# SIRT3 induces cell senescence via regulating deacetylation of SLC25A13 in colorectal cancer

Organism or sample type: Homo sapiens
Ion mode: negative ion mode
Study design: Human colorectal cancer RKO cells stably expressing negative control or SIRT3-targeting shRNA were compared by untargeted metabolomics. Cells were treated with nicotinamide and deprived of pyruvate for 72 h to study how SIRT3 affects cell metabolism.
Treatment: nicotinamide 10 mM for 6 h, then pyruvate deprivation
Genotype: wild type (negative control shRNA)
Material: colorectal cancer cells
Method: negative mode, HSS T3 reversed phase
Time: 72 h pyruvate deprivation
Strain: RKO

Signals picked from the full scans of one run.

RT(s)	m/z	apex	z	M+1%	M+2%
110	373.0275	6.8e5	-	-	-
110	345.0089	6.6e5	-	-	-
110	339.0219	4.5e5	-	-	-
110	134.8632	4.2e5	-	-	-
110	323.0528	3.1e5	-	-	-
110	136.8611	2.3e5	-	-	-
110	172.0598	1.5e5	-	-	-
111	413.0222	8.5e5	-	-	-
111	567.0956	7.8e5	1	28	-
111	287.0524	4.2e5	-	-	-
111	355.0172	2.8e5	-	-	-
111	930.1058	2.5e5	-	-	-
111	435.0042	2.4e5	-	-	-
111	412.9228	2.1e5	-	-	-
111	293.0436	2.0e5	-	-	-
111	952.0876	2.0e5	-	-	-
111	424.9524	1.7e5	-	-	-
111	396.9597	1.7e5	-	-	-
111	279.0378	1.6e5	-	-	-
111	195.0494	1.5e5	-	-	-
112	652.0917	1.2e6	1	28	-
112	245.0766	9.8e5	-	-	-
112	669.0433	6.2e5	1	21	-
112	357.0326	5.6e5	-	-	-
112	422.9518	4.9e5	-	-	-
112	420.9936	4.4e5	-	-	-
112	146.0262	4.4e5	-	-	-
112	283.0503	4.2e5	-	-	-
112	360.0502	4.1e5	-	-	-
112	341.0377	3.5e5	-	-	-
112	674.0734	3.0e5	-	-	-
112	205.8382	2.7e5	-	-	-
112	201.8005	2.5e5	-	-	-
112	463.9546	2.4e5	-	-	-
112	483.8679	2.2e5	-	-	-
112	341.0281	2.1e5	-	-	-
112	217.8640	1.8e5	-	-	-
112	430.0395	1.6e5	-	-	-
112	491.0056	1.6e5	-	-	-
113	291.0824	1.1e6	-	-	-
113	421.9438	5.6e5	-	-	-
113	474.0511	3.7e5	-	-	-
113	215.8671	2.4e5	-	-	-
113	485.8654	2.2e5	-	-	-
113	515.0538	2.2e5	-	-	-
113	467.9489	2.1e5	-	-	-
113	684.0257	1.8e5	-	-	-
113	695.9662	1.8e5	-	-	-
113	683.0211	1.7e5	-	-	-
114	132.8659	6.4e5	-	-	-
114	452.0693	3.3e5	-	-	-
114	301.0196	3.0e5	-	-	-
114	372.0195	2.5e5	-	-	-
114	692.0703	2.3e5	-	-	-
114	114.0542	1.6e5	-	-	-
115	127.0130	1.8e6	-	-	-
115	670.0894	8.8e5	1	24	-
115	153.0287	8.2e5	-	-	-
115	98.9540	3.6e5	-	-	-
115	374.1188	2.0e5	-	-	-
115	644.5467	1.9e5	-	-	-
115	360.9974	1.8e5	-	-	-
116	101.0225	1.8e6	-	-	-
116	174.0390	6.5e5	-	-	-
116	590.1227	3.5e5	-	-	-
116	292.8700	3.2e5	-	-	-
116	200.0549	1.5e5	-	-	-
116	125.0338	1.5e5	-	-	-
117	129.0368	1.9e6	-	-	-
117	166.0492	4.9e5	-	-	-
117	311.0481	4.4e5	-	-	-
117	372.1032	2.3e5	-	-	-
117	248.1127	2.0e5	-	-	-
117	572.1259	1.6e5	-	-	-
118	306.0568	1.5e6	-	-	-
118	249.0538	3.2e5	-	-	-
118	386.0149	2.8e5	-	-	-
118	413.0345	1.9e5	-	-	-
118	113.0589	1.8e5	-	-	-
118	387.9831	1.5e5	-	-	-
119	396.0442	5.3e5	-	-	-
119	957.1179	2.1e5	-	-	-
119	366.0301	1.7e5	-	-	-
119	502.5195	1.6e5	-	-	-
120	613.1367	1.3e6	1	21	-
120	364.0337	4.3e5	-	-	-
120	148.0314	2.5e5	-	-	-
120	567.0497	1.6e5	-	-	-
120	337.0533	1.5e5	-	-	-
120	122.0310	1.5e5	-	-	-
121	344.0309	5.3e5	-	-	-
121	524.9369	3.3e5	-	-	-
121	146.0229	2.4e5	-	-	-
121	668.0729	1.8e5	-	-	-
122	354.0599	6.5e5	-	-	-
122	395.9707	4.0e5	-	-	-
122	289.0670	3.9e5	-	-	-
122	363.9904	3.8e5	-	-	-
122	362.8739	3.1e5	-	-	-
122	636.0702	2.8e5	-	-	-
122	427.9815	2.6e5	-	-	-
122	143.0442	2.6e5	-	-	-
122	397.9697	2.4e5	-	-	-
122	706.0477	1.7e5	-	-	-
122	651.1115	1.7e5	-	-	-
123	404.0419	2.0e6	1	13	11
123	483.0323	3.4e5	-	-	-
123	404.9920	2.9e5	-	-	-
123	260.0699	2.4e5	-	-	-
123	305.0854	2.3e5	-	-	-
123	288.0824	2.2e5	-	-	-
123	325.9894	2.1e5	-	-	-
123	629.1260	2.0e5	-	-	-
123	733.1059	1.9e5	-	-	-
123	707.0555	1.9e5	-	-	-
124	358.9865	1.6e6	-	-	-
124	666.0692	1.6e6	1	46	-
124	129.0174	1.4e6	-	-	-
124	935.1368	1.2e6	1	32	18
124	359.9947	8.5e5	-	-	-
124	405.9996	8.4e5	1	22	-
124	304.0594	7.1e5	-	-	-
124	669.0768	6.0e5	-	-	-
124	447.0026	6.0e5	1	34	-
124	422.0858	5.3e5	-	-	-
124	288.0644	4.7e5	-	-	-
124	657.1210	4.4e5	1	39	-
124	76.5189	4.1e5	-	-	-
124	669.1324	4.0e5	1	38	-
124	418.0520	3.3e5	-	-	-
124	254.0769	2.7e5	-	-	-
124	966.0650	2.7e5	1	58	-
124	488.0283	2.6e5	-	-	-
124	369.0705	2.5e5	-	-	-
124	913.1543	2.5e5	-	-	-
124	228.0976	2.4e5	-	-	-
124	982.2012	2.3e5	-	-	-
124	671.0730	2.1e5	-	-	-
124	160.0055	1.6e5	-	-	-
124	370.0541	1.6e5	-	-	-
124	229.9358	1.5e5	-	-	-
125	675.1188	1.3e6	1	30	6
125	361.9949	1.1e6	-	-	-
125	336.0496	6.4e5	-	-	-
125	354.9922	4.7e5	-	-	-
125	322.0700	4.5e5	-	-	-
125	457.0996	3.4e5	-	-	-
125	394.9629	3.1e5	-	-	-
125	786.0684	2.6e5	2	84	-
125	430.9392	2.3e5	-	-	-
126	261.0716	1.2e6	1	6	-
126	450.9973	7.3e5	-	-	-
126	391.0526	6.5e5	-	-	-
126	305.8994	3.4e5	-	-	-
126	396.0699	3.1e5	-	-	-
126	303.0820	2.7e5	-	-	-
126	697.1008	2.6e5	-	-	-
126	320.0541	1.7e5	-	-	-
126	380.0134	1.5e5	-	-	-
127	482.5294	3.8e5	-	-	-
127	293.0435	2.0e5	-	-	-
128	439.0946	3.8e5	-	-	-
129	656.5613	1.7e5	-	-	-
130	213.8877	2.5e5	-	-	-
130	227.8929	2.3e5	-	-	-
130	352.8521	1.6e5	-	-	-
130	336.0587	1.6e5	-	-	-
131	197.8063	1.9e6	-	-	-
131	195.8092	1.5e6	-	-	-
131	162.8372	8.0e5	-	-	-
131	205.8381	5.4e5	-	-	-
131	215.8670	4.1e5	-	-	-
131	197.9008	4.0e5	-	-	-
131	726.0292	2.8e5	-	-	-
131	187.8593	2.3e5	-	-	-
131	360.0701	2.1e5	-	-	-
131	215.8848	2.0e5	-	-	-
131	205.9344	1.7e5	-	-	-
131	189.8563	1.5e5	-	-	-
132	207.8352	5.2e5	-	-	-
132	164.8343	2.4e5	-	-	-
132	156.9736	1.5e5	-	-	-
133	136.0326	1.3e6	-	-	-
133	199.8034	1.0e6	-	-	-
133	225.8959	7.2e5	-	-	-
133	696.0407	3.7e5	-	-	-
133	128.9576	3.3e5	-	-	-
133	180.8980	2.2e5	-	-	-
133	209.8322	2.1e5	-	-	-
133	954.1370	2.0e5	-	-	-
133	119.9451	2.0e5	-	-	-
133	482.0287	1.9e5	-	-	-
133	186.9632	1.6e5	-	-	-
133	686.0117	1.6e5	-	-	-
133	112.0497	1.6e5	-	-	-
133	132.9444	1.5e5	-	-	-
134	101.0225	1.9e6	-	-	-
134	404.1292	5.3e5	-	-	-
134	975.1157	4.3e5	1	30	-
134	192.9272	3.8e5	-	-	-
134	133.0487	3.5e5	-	-	-
134	232.9303	3.1e5	-	-	-
134	458.0315	2.8e5	-	-	-
134	187.9402	2.8e5	-	-	-
134	128.0282	2.3e5	-	-	-
134	157.8612	2.3e5	-	-	-
134	676.5517	2.1e5	-	-	-
134	997.0969	1.9e5	-	-	-
134	480.9475	1.8e5	-	-	-
134	78.9170	1.7e5	-	-	-
134	605.5951	1.7e5	-	-	-
134	445.0348	1.6e5	-	-	-
134	145.0851	1.6e5	-	-	-
135	444.9708	8.2e5	-	-	-
135	305.0975	2.7e5	-	-	-
135	248.9205	2.5e5	-	-	-
135	604.0552	2.1e5	-	-	-
135	363.0336	2.0e5	-	-	-
135	508.8923	1.8e5	-	-	-
135	390.8688	1.6e5	-	-	-
135	440.9768	1.6e5	-	-	-
135	94.0279	1.6e5	-	-	-
136	431.0314	5.9e5	-	-	-
136	346.0369	4.4e5	-	-	-
136	415.0452	2.9e5	-	-	-
136	241.8907	2.7e5	-	-	-
136	437.0526	2.2e5	-	-	-
136	528.0076	1.7e5	-	-	-
136	93.0327	1.6e5	-	-	-
137	502.5190	6.1e5	2	43	-
137	445.9789	5.6e5	1	29	30
137	606.0316	5.2e5	-	-	-
137	406.0098	3.5e5	-	-	-
137	434.9424	2.1e5	-	-	-
137	113.9871	1.8e5	-	-	-
137	346.2628	1.8e5	-	-	-
137	506.8955	1.6e5	-	-	-
137	394.0909	1.5e5	-	-	-
138	116.9266	1.9e6	-	-	-
138	404.0127	1.2e6	-	-	-
138	444.0327	1.1e6	-	-	-
138	409.0497	7.3e5	-	-	-
138	425.0014	3.2e5	-	-	-
138	806.5606	3.1e5	-	-	-
138	466.0131	2.8e5	-	-	-
138	86.5138	2.0e5	-	-	-
138	435.9499	2.0e5	-	-	-
138	512.9578	1.8e5	-	-	-
138	189.9299	1.6e5	-	-	-
138	115.0130	1.5e5	-	-	-
138	746.0263	1.5e5	-	-	-
139	127.0130	1.7e6	-	-	-
139	91.0018	1.2e6	-	-	-
139	475.0965	8.8e5	1	29	-
139	953.1338	7.7e5	-	-	-
139	497.0786	7.2e5	-	-	-
139	715.0977	6.7e5	1	31	-
139	490.9761	4.6e5	-	-	-
139	124.0385	4.6e5	-	-	-
139	78.9556	3.1e5	-	-	-
139	141.0287	2.1e5	-	-	-
139	551.5065	2.0e5	-	-	-
139	236.9283	1.9e5	-	-	-
139	128.0286	1.9e5	-	-	-
139	254.9890	1.7e5	-	-	-
139	345.8485	1.7e5	-	-	-
139	504.0742	1.7e5	-	-	-
139	507.7957	1.6e5	-	-	-
140	436.0492	1.4e6	-	-	-
140	96.8359	6.1e5	-	-	-
140	709.1107	5.6e5	1	28	-
140	346.0720	4.3e5	-	-	-
140	518.0833	3.7e5	-	-	-
140	193.0337	2.4e5	-	-	-
140	99.0432	2.3e5	-	-	-
140	346.0827	2.0e5	-	-	-
140	564.1433	1.9e5	-	-	-
140	345.8427	1.7e5	-	-	-
140	195.0493	1.6e5	-	-	-
141	538.0808	3.8e5	-	-	-
141	82.9522	2.5e5	-	-	-
141	486.9818	2.3e5	-	-	-
141	173.1165	1.7e5	-	-	-
141	154.0491	1.7e5	-	-	-
141	186.0754	1.5e5	-	-	-
142	111.0069	9.4e5	-	-	-
142	241.0817	5.3e5	-	-	-
142	289.9356	5.0e5	-	-	-
142	806.0588	4.2e5	-	-	-
142	676.0497	3.0e5	1	29	-
142	172.0095	2.1e5	-	-	-
142	817.0498	1.8e5	-	-	-
143	136.0264	1.7e6	-	-	-
143	217.8641	2.4e5	-	-	-
143	731.0930	1.8e5	-	-	-
143	192.9649	1.6e5	-	-	-
143	514.0819	1.5e5	-	-	-
144	271.0050	5.1e5	-	-	-
144	697.9653	2.0e5	-	-	-
145	121.0276	1.8e6	-	-	-
145	159.8583	1.9e5	-	-	-
145	94.0279	1.9e5	-	-	-
146	692.5057	1.7e5	-	-	-
146	199.0707	1.7e5	-	-	-
147	129.0174	1.0e6	-	-	-
147	192.9882	3.8e5	-	-	-
147	252.9151	2.6e5	-	-	-
147	129.0304	2.5e5	-	-	-
147	126.0179	1.9e5	-	-	-
147	154.9265	1.7e5	-	-	-
147	136.8897	1.6e5	-	-	-
147	194.9852	1.5e5	-	-	-
148	167.0193	1.4e6	-	-	-
148	117.9268	2.7e5	-	-	-
148	269.9236	2.1e5	-	-	-
148	315.9289	1.9e5	-	-	-
148	286.8803	1.8e5	-	-	-
148	253.9069	1.5e5	-	-	-
149	284.9561	1.9e5	-	-	-
149	690.0228	1.8e5	-	-	-
149	936.0670	1.8e5	-	-	-
149	214.0470	1.7e5	-	-	-
149	91.0018	1.4e6	-	-	-
149	300.9014	2.9e5	-	-	-
149	293.0505	2.6e5	-	-	-
149	125.0226	2.3e5	-	-	-
149	295.0687	1.7e5	-	-	-
151	203.0171	1.9e6	1	10	-
151	121.0276	1.7e6	-	-	-
151	286.0546	1.2e6	-	-	-
151	131.0331	1.1e6	-	-	-
151	145.0488	8.8e5	-	-	-
151	144.0647	7.2e5	-	-	-
151	123.0069	6.7e5	-	-	-
151	764.0914	6.3e5	-	-	-
151	126.0290	4.9e5	-	-	-
151	262.9278	3.9e5	-	-	-
151	286.9222	2.2e5	-	-	-
151	202.0706	2.1e5	-	-	-
151	240.0477	2.1e5	-	-	-
151	280.9606	2.0e5	-	-	-
151	220.0074	2.0e5	-	-	-
151	154.0492	1.5e5	-	-	-
151	373.9854	1.5e5	-	-	-
151	185.9922	1.6e6	-	-	-
151	173.0032	1.2e6	-	-	-
151	325.9577	9.0e5	-	-	-
151	128.0282	5.2e5	-	-	-
151	129.0305	4.1e5	-	-	-
151	153.0539	2.4e5	-	-	-
151	92.9261	2.1e5	-	-	-
151	605.5848	2.0e5	-	-	-
151	730.9356	2.0e5	-	-	-
151	135.0484	1.7e5	-	-	-
151	727.9773	1.6e5	-	-	-
152	213.0113	1.0e6	-	-	-
152	135.0794	7.3e5	-	-	-
152	694.9598	5.7e5	1	66	-
152	372.9938	3.1e5	-	-	-
152	947.0583	2.1e5	-	-	-
152	197.0299	1.9e5	-	-	-
152	217.9298	1.9e5	-	-	-
152	150.0165	1.6e5	-	-	-
152	264.9247	1.5e5	-	-	-
153	181.0350	1.8e6	1	8	-
153	629.0566	1.6e6	1	27	-
153	633.0301	1.5e6	-	-	-
153	232.0812	5.0e5	-	-	-
153	362.9895	4.6e5	-	-	-
153	187.9893	4.4e5	-	-	-
153	185.0299	4.3e5	-	-	-
153	161.0630	3.4e5	-	-	-
153	275.0258	3.2e5	-	-	-
153	236.9549	3.1e5	-	-	-
153	122.8922	3.0e5	-	-	-
153	354.0418	2.8e5	-	-	-
153	265.0695	2.5e5	-	-	-
153	456.0737	2.4e5	-	-	-
153	96.0184	2.3e5	-	-	-
153	316.9836	2.2e5	-	-	-
153	131.0694	2.0e5	-	-	-
153	636.0411	1.7e5	-	-	-
154	272.9566	1.4e6	-	-	-
154	151.0243	1.1e6	-	-	-
154	226.0108	9.6e5	-	-	-
154	198.0252	7.9e5	-	-	-
154	644.0266	5.9e5	-	-	-
154	309.9880	5.4e5	-	-	-
154	254.8960	5.3e5	-	-	-
154	275.9579	5.2e5	-	-	-
154	129.0305	4.7e5	-	-	-
154	134.0215	4.5e5	-	-	-
154	345.9642	4.3e5	-	-	-
154	321.9633	4.2e5	-	-	-
154	229.9590	3.0e5	-	-	-
154	347.9396	3.0e5	-	-	-
154	321.9876	2.4e5	-	-	-
154	88.0102	2.3e5	-	-	-
154	191.0294	2.2e5	-	-	-
154	798.0296	2.1e5	-	-	-
